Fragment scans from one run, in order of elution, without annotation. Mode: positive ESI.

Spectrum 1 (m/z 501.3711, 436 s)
mz,intensity
499.379,545
499.308,164
499.201,781
499.168,672
498.326,672
483.316,926
480.926,164
476.332,182
455.170,527
444.289,545
439.328,690
421.201,636
415.189,781
397.180,472
386.182,490
365.876,490
362.905,581
344.737,236
341.239,436
260.064,636
249.244,400
247.115,799
245.144,999
227.061,926
222.974,563
202.157,926
163.117,817
79.945,436

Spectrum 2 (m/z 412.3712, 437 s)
mz,intensity
410.270,528
409.777,999
409.265,540
401.663,586
393.278,459
366.237,471
346.888,402
327.681,723
314.737,494
312.291,620
311.292,792
276.976,494
270.135,540
259.192,436
243.185,390
236.163,436
219.210,402
211.109,390
206.161,471
199.962,540
183.135,574
175.152,379
155.824,402
145.096,379
139.926,586
133.842,471
121.102,574
105.073,413

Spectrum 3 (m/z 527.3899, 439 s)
mz,intensity
527.396,999
525.853,195
525.330,310
525.119,150
524.366,260
524.325,190
509.403,200
489.169,175
452.387,190
452.349,230
452.314,225
451.342,210
431.241,160
365.086,275
337.256,175
335.712,220
329.169,160
327.215,155
311.123,190
302.290,165
301.205,165
283.172,305
261.145,175
252.049,225
205.163,180
131.085,175
111.076,170
109.104,220

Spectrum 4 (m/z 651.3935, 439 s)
mz,intensity
649.569,617
649.462,707
649.412,999
649.227,471
648.873,494
648.427,471
636.086,718
632.457,415
630.446,460
620.367,505
617.401,494
615.415,415
576.792,438
553.201,505
511.260,427
467.320,438
442.171,438
429.341,449
417.335,483
405.390,449
377.233,494
367.283,438
337.101,764
334.127,415
323.227,550
312.245,516
311.245,415
287.070,494

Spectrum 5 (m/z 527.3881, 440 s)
mz,intensity
527.392,999
525.358,372
525.237,262
511.343,415
510.391,212
509.380,262
507.351,229
502.762,271
491.380,262
473.848,279
466.056,364
452.314,229
451.319,305
439.316,330
414.696,212
378.962,254
304.245,347
299.190,186
277.212,330
265.154,262
192.184,305
175.155,381
164.050,288
113.132,203
112.116,440
109.065,339
100.867,288
88.066,347

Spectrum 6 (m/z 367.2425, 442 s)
mz,intensity
367.243,999
365.678,41
365.255,42
365.139,556
363.079,44
359.221,53
354.428,34
344.158,39
333.203,49
331.091,65
321.168,27
315.037,36
309.211,45
303.155,50
295.798,59
293.277,30
285.137,31
278.884,36
275.210,28
241.985,32
241.277,36
236.084,55
209.948,39
197.062,42
181.080,42
158.975,55
131.826,42

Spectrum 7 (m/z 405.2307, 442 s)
mz,intensity
403.351,175
403.316,154
403.273,166
387.325,111
378.771,166
370.236,141
367.243,435
365.126,149
364.666,47
344.176,98
337.240,94
337.095,196
330.136,68
326.282,179
325.266,999
313.224,166
305.095,128
303.193,137
273.173,141
233.120,248
209.046,201
160.861,166
140.978,94

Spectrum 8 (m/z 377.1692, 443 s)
mz,intensity
377.171,999
375.309,76
375.238,122
372.061,68
358.293,79
335.145,79
324.762,136
303.193,46
294.212,57
291.358,125
261.211,112
256.969,117
255.144,150
248.139,128
233.072,128
196.121,82
195.119,114
195.025,90
183.216,65
171.116,112
155.152,98
116.076,136

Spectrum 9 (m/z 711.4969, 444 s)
mz,intensity
711.504,343
709.879,375
709.435,562
709.375,336
609.850,343
592.367,414
539.147,320
529.628,484
516.224,281
415.213,343
414.277,320
385.271,320
369.251,578
368.248,421
367.245,999
367.186,265
367.144,297
366.142,390
365.136,937
315.232,320
276.131,336
244.101,359
224.057,304
184.079,484
153.098,421
143.149,367
111.042,382
97.103,343

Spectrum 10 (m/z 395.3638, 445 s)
mz,intensity
395.365,999
393.085,103
381.068,106
377.337,174
354.203,90
353.278,114
349.168,98
319.284,93
313.164,103
295.172,131
261.253,103
241.197,112
213.161,103
183.065,90
173.135,169
171.111,122
159.117,180
151.161,161
145.100,147
143.096,122
135.121,106
133.099,155
131.089,103
130.074,109
119.081,117
111.124,163
105.071,229
95.984,122

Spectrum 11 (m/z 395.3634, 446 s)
mz,intensity
395.362,999
393.282,257
393.246,228
391.878,103
380.322,264
378.716,125
378.322,309
377.326,213
369.195,257
364.217,419
355.076,228
352.881,323
343.190,272
333.173,250
321.335,206
321.264,220
308.819,294
275.269,345
261.217,345
214.162,242
193.194,213
175.146,323
159.113,330
137.134,264
133.101,404
95.085,353

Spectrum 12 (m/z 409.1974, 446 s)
mz,intensity
409.199,999
407.366,110
407.318,75
391.803,75
390.842,116
371.197,78
318.668,87
308.298,96
249.809,58
245.038,125
239.233,110
209.950,41
153.969,134
83.106,128

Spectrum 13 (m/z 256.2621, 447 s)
mz,intensity
256.262,999
254.153,150
237.210,28
221.034,131
214.249,155
196.975,267
195.178,188
173.903,206
167.084,145
159.070,183
111.029,230

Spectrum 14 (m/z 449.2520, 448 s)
mz,intensity
449.252,585
447.391,101
447.311,101
445.112,60
423.201,55
411.349,120
411.293,71
409.213,110
407.825,92
385.307,101
381.278,90
379.197,58
375.162,62
373.783,78
372.714,60
371.292,74
370.296,426
369.299,999
354.270,108
353.274,85
321.225,120
311.188,113
303.259,83
273.153,113
232.972,99
220.757,58
195.103,87
133.106,92

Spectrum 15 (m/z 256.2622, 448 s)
mz,intensity
256.264,999
241.240,119
241.144,76
221.209,135
213.048,119
211.210,103
178.987,78
178.875,81
101.875,108

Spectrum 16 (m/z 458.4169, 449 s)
mz,intensity
458.417,999
456.398,59
456.221,54
455.320,78
449.829,64
449.500,66
449.301,136
443.368,51
436.277,62
420.206,75
399.211,53
375.267,74
340.326,82
339.327,214
332.220,61
326.761,51
291.138,61
266.176,54
256.967,67
251.758,62
223.150,78
216.968,80
216.227,50
184.888,91
165.160,86
152.934,66
111.120,82
83.930,70

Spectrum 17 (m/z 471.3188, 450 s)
mz,intensity
471.324,999
469.412,174
469.345,329
469.289,311
469.205,178
468.829,218
468.791,599
464.294,181
453.351,278
429.220,211
396.783,196
394.187,215
391.339,548
374.889,178
374.276,248
373.710,178
373.212,481
362.226,355
345.207,192
333.184,174
285.276,359
242.255,211
239.238,178
222.143,204
210.118,222
180.823,181
149.062,196
141.146,189

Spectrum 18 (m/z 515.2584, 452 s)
mz,intensity
513.736,371
513.456,196
511.172,277
499.445,310
483.444,250
482.898,236
482.428,223
473.348,175
451.444,236
437.827,175
437.373,263
411.409,385
405.389,337
392.295,223
391.373,182
376.981,236
371.248,277
369.899,169
368.381,283
347.333,223
339.899,385
314.353,236
287.215,317
199.008,283
194.977,243
152.021,250
142.969,999
137.052,310

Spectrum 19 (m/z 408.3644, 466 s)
mz,intensity
406.746,100
406.305,162
393.805,41
393.345,131
393.264,55
392.387,114
392.347,228
392.152,76
391.344,999
391.293,114
391.179,90
388.087,90
387.068,107
356.978,73
340.800,86
319.185,183
250.191,104
241.253,114
236.164,107
226.957,142
196.120,138
182.049,66
135.093,128
133.148,73
133.089,187
113.137,149
74.913,118

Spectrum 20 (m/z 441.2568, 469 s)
mz,intensity
441.258,999
439.416,170
439.320,178
439.191,153
424.406,112
424.328,104
385.100,182
383.707,149
351.933,149
332.117,124
327.278,174
319.263,145
314.208,153
309.316,158
300.320,141
295.230,124
249.848,129
246.896,199
183.025,145
167.133,21
151.091,79
143.080,170

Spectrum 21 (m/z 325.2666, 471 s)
mz,intensity
323.276,999
323.194,779
309.190,899
308.833,620
307.296,600
296.205,639
289.174,660
286.338,519
286.291,739
285.278,919
282.261,759
261.900,340
249.181,600
212.209,779
173.127,779

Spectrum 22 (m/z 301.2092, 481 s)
mz,intensity
301.210,999
276.142,43
275.266,132
263.165,149
259.779,82
259.255,139
258.252,928
257.243,124
244.883,43
240.239,142
239.232,128
238.220,128
235.131,114
174.161,156
167.141,135
164.164,114
121.033,114
117.095,139
104.085,96
98.104,132

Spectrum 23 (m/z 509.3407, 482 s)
mz,intensity
509.348,999
507.361,249
507.332,186
506.423,108
494.415,66
477.124,60
475.122,53
445.234,71
435.432,53
427.335,202
411.407,74
409.221,57
395.290,100
367.198,84
361.742,66
357.244,52
339.283,63
334.144,63
331.045,63
324.293,60
323.964,70
283.205,70
257.235,157
245.129,65
235.134,63
213.269,55
212.172,55
162.983,79

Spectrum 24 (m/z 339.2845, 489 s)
mz,intensity
339.288,167
337.757,31
337.713,48
337.395,114
337.336,23
337.163,999
320.127,79
319.134,139
312.174,79
307.668,131
260.222,111
252.124,133
235.138,77
231.054,68
224.762,40
222.144,51
165.194,116
163.964,108
157.147,116
135.008,94

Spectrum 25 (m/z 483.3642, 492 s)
mz,intensity
481.818,500
481.361,895
480.757,448
474.575,271
469.352,406
465.282,343
464.364,291
459.257,396
457.233,291
452.800,531
452.324,999
446.302,437
445.354,375
443.280,271
383.177,385
375.325,364
248.211,114
240.237,291
229.145,333
228.125,489
208.098,437
171.104,437
137.097,437

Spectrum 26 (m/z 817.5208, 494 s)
mz,intensity
815.643,104
815.533,45
772.604,37
752.528,43
751.548,169
750.540,369
750.394,44
749.644,60
749.536,999
749.404,100
735.508,51
713.458,40
695.839,43
659.435,38
640.544,36
527.313,37
518.330,39
430.925,35
387.823,43
341.350,43
335.178,36
313.358,53
291.188,37
287.886,50
267.235,44
204.966,42
184.887,41
159.968,37

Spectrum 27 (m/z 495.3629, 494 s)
mz,intensity
495.362,999
493.344,97
493.310,174
492.337,85
492.293,63
462.247,70
457.454,93
456.127,93
449.325,76
439.324,89
422.796,76
408.444,91
387.153,76
382.305,76
381.305,91
379.271,57
333.206,83
309.267,87
294.943,53
288.907,85
267.167,66
239.112,91
226.950,116
190.224,72
159.971,68
146.088,97
133.083,83
111.040,110

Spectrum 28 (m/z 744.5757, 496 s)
mz,intensity
744.586,999
742.440,230
742.216,165
742.005,165
741.517,178
735.616,187
728.559,169
727.553,169
724.050,239
714.416,178
677.279,169
673.436,209
656.581,178
656.408,195
627.170,274
601.231,209
547.396,191
537.610,191
476.306,161
472.911,161
441.028,221
423.344,161
301.207,174
293.165,174
226.178,209
214.214,200
163.044,156
133.090,209

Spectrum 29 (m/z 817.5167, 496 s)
mz,intensity
817.523,113
815.653,159
813.943,120
801.538,125
800.051,118
793.528,97
752.565,125
752.516,100
751.553,202
750.544,407
749.636,115
749.542,999
736.507,97
659.512,95
651.461,95
617.473,102
527.062,120
469.688,151
456.237,110
447.715,113
351.201,120
333.195,100
288.914,87
273.222,143
249.102,102
201.956,87
174.024,95
125.097,120

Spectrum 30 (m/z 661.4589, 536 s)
mz,intensity
661.465,999
659.503,339
659.364,117
658.493,99
658.424,105
643.469,108
629.985,114
627.405,120
626.428,117
619.382,183
592.494,102
591.384,147
524.807,105
464.128,138
456.841,177
451.324,108
428.133,120
425.255,105
388.839,108
360.245,102
319.234,99
309.288,108
289.164,102
252.871,99
226.948,252
184.886,141
153.010,105
87.894,162

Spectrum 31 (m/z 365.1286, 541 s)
mz,intensity
363.139,356
362.938,235
361.419,208
359.220,443
357.183,382
337.762,321
333.340,252
332.178,434
329.030,52
328.030,304
325.957,287
320.861,330
311.128,373
294.939,330
252.876,261
243.098,417
227.956,382
226.949,825
209.103,321
184.879,382
171.171,252
166.996,373
158.963,999
99.024,295

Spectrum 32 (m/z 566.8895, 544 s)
mz,intensity
565.389,211
564.850,240
564.639,211
564.407,200
564.353,588
564.213,245
548.696,240
548.002,297
547.410,205
547.359,268
546.372,240
546.335,280
532.859,245
532.367,303
531.344,257
503.378,263
498.899,714
497.376,223
433.864,228
431.925,234
430.911,999
362.924,428
307.157,274
226.952,542
203.163,268
173.156,280
158.969,434
111.918,268

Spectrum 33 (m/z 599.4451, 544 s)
mz,intensity
599.449,999
597.390,96
596.605,85
592.533,91
575.731,96
564.350,60
556.350,83
536.448,81
531.408,79
529.396,60
527.378,104
524.366,77
500.903,66
495.895,77
476.307,74
435.744,64
430.907,142
362.959,96
326.865,96
294.944,70
244.995,68
226.955,145
211.147,77
201.163,76
200.948,68
159.974,62
158.961,76
124.935,72

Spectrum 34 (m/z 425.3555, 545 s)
mz,intensity
425.358,999
423.505,34
423.333,55
422.727,32
422.256,73
421.688,50
405.374,79
377.128,65
312.993,54
288.924,71
286.056,55
283.899,79
264.914,99
261.756,87
260.794,83
234.228,38
226.960,38
185.112,83
184.901,63
144.814,26
136.125,65
105.076,71

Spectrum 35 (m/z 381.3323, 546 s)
mz,intensity
381.334,999
379.327,150
379.190,160
378.949,173
378.845,100
363.341,169
311.121,146
310.890,141
308.805,141
240.236,160
226.965,246
208.172,128
174.986,219
158.965,114

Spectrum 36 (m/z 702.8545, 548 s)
mz,intensity
702.862,323
700.958,416
700.466,999
700.146,160
699.462,173
699.312,160
694.940,187
674.602,166
671.448,160
666.434,160
650.687,156
636.529,177
566.891,607
491.352,160
430.912,399
406.784,163
382.927,232
366.892,156
365.141,253
362.934,229
312.288,198
310.279,166
294.937,229
244.170,177
227.951,278
226.952,940
212.012,184
158.973,278

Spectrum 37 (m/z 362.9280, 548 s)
mz,intensity
361.207,540
361.177,364
360.326,472
354.697,567
346.713,459
322.953,230
317.716,446
307.142,486
249.136,419
248.870,635
241.273,500
228.957,742
226.949,999
159.050,189
158.964,918
93.127,270

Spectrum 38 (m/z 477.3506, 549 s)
mz,intensity
477.351,999
475.328,116
475.273,140
474.965,228
458.301,120
449.081,148
409.052,164
247.995,120
202.951,200
121.011,176

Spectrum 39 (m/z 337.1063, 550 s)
mz,intensity
337.105,999
335.201,71
334.887,100
333.170,30
321.311,76
303.297,87
279.266,87
254.986,14
219.207,119
212.207,98
201.115,73
176.178,19
158.958,43
123.960,79

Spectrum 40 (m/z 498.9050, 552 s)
mz,intensity
497.360,165
496.360,187
495.913,71
495.031,60
472.272,137
464.231,280
457.382,143
455.345,187
431.897,132
430.926,165
418.795,258
397.288,126
383.325,170
364.918,77
362.924,999
360.918,181
360.710,126
347.152,241
320.869,302
296.991,165
294.930,159
227.260,110
227.026,66
226.954,829
184.896,154
180.872,220
158.958,324

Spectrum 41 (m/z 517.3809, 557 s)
mz,intensity
517.383,999
515.400,102
515.363,223
515.309,213
513.519,121
510.839,89
503.439,105
500.420,105
460.037,118
459.320,121
451.365,143
447.231,118
403.676,105
381.285,83
381.149,108
380.909,99
365.799,92
364.256,95
311.926,111
285.931,130
242.936,121
242.916,102
237.216,99
236.129,99
235.011,73
233.116,115
226.947,99
175.961,80

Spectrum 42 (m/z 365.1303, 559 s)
mz,intensity
363.188,417
362.693,87
361.735,261
351.994,373
346.689,96
315.763,469
313.303,87
313.201,339
298.313,339
253.866,278
253.238,443
252.868,261
228.955,287
226.954,999
211.005,235
195.178,356
158.966,486
158.084,295
157.174,365
134.904,313
111.916,130
80.983,278

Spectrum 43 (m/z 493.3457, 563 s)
mz,intensity
493.346,999
491.555,56
491.358,141
491.299,120
491.255,151
491.211,63
491.123,165
490.422,109
490.386,56
490.188,127
489.413,81
479.351,95
469.907,141
455.302,127
450.853,137
407.684,123
397.890,88
397.203,144
359.217,127
350.224,148
349.241,144
327.253,127
316.055,144
304.938,186
293.928,141
289.174,158
226.950,113
147.117,134

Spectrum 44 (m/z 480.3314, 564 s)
mz,intensity
480.334,999
478.361,602
478.300,479
477.363,602
477.273,369
439.334,137
411.324,424
390.188,629
389.214,397
364.885,451
173.134,629

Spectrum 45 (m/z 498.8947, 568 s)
mz,intensity
497.386,117
497.320,133
458.344,93
457.359,101
457.332,239
430.922,214
362.923,449
316.830,77
316.086,81
315.927,57
315.333,97
315.297,133
315.244,105
315.181,117
312.156,129
305.087,93
296.934,129
294.930,340
269.075,146
228.960,113
227.959,162
226.949,999
223.991,97
204.768,166
182.163,109
158.962,255
90.977,190

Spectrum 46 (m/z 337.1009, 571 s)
mz,intensity
337.102,999
335.209,75
321.316,52
293.852,77
293.149,75
290.131,50
264.142,80
263.160,90
226.221,78
222.186,75
137.105,82
134.997,84

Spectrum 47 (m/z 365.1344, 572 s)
mz,intensity
365.134,999
363.234,54
363.192,58
362.131,22
336.929,29
332.860,67
332.102,17
295.089,22
243.048,30
235.017,57
234.276,41
227.940,42
226.952,120
161.156,51
158.965,124
107.055,17

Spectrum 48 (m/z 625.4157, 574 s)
mz,intensity
625.417,999
623.896,166
623.446,339
623.399,375
623.350,144
623.177,299
622.903,584
622.685,234
622.394,556
621.409,198
600.024,184
599.361,195
591.353,155
564.858,151
560.411,144
369.217,173
362.915,151
352.895,144
349.066,177
341.345,148
302.177,191
301.718,166
289.248,166
271.028,180
256.162,148
233.071,141
226.946,141
115.109,155

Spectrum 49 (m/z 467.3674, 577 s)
mz,intensity
467.366,999
465.383,115
465.349,98
465.314,85
465.177,252
465.087,98
464.971,52
464.692,88
460.288,36
456.869,82
363.283,213
363.112,105
361.254,16
334.373,138
329.214,98
318.700,82
307.917,88
264.936,82
234.941,20
152.002,118
131.072,33
116.072,144

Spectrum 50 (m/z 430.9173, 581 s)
mz,intensity
429.357,236
429.317,72
429.229,68
428.323,77
367.092,43
366.135,68
365.150,91
363.926,72
362.922,229
362.242,36
360.917,100
335.161,59
312.183,39
311.294,88
295.196,93
294.942,91
229.139,52
228.994,29
228.946,104
228.880,23
227.947,84
226.984,27
226.952,999
160.130,131
158.966,86
147.081,97
112.959,106

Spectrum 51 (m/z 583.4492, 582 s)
mz,intensity
583.451,999
581.884,85
581.453,96
581.289,123
581.043,136
580.886,96
580.728,115
580.431,168
556.867,102
552.891,102
531.867,110
471.347,77
447.931,142
447.893,171
398.837,136
379.916,115
378.889,118
374.936,112
362.917,184
283.266,85
259.119,102
245.934,112
242.060,118
227.945,125
200.951,125
187.119,77
142.075,85
136.108,110

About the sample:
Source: Homo sapiens
Acquired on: maXis
Study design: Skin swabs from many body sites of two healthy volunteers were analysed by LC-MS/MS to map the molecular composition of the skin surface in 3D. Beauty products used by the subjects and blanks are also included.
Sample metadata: clinical group: healthy; extract: ethanol-water (1:1); material: skin swab; method: electrospray ionization (positive), C18 reverse phase, maXis Impact
Project: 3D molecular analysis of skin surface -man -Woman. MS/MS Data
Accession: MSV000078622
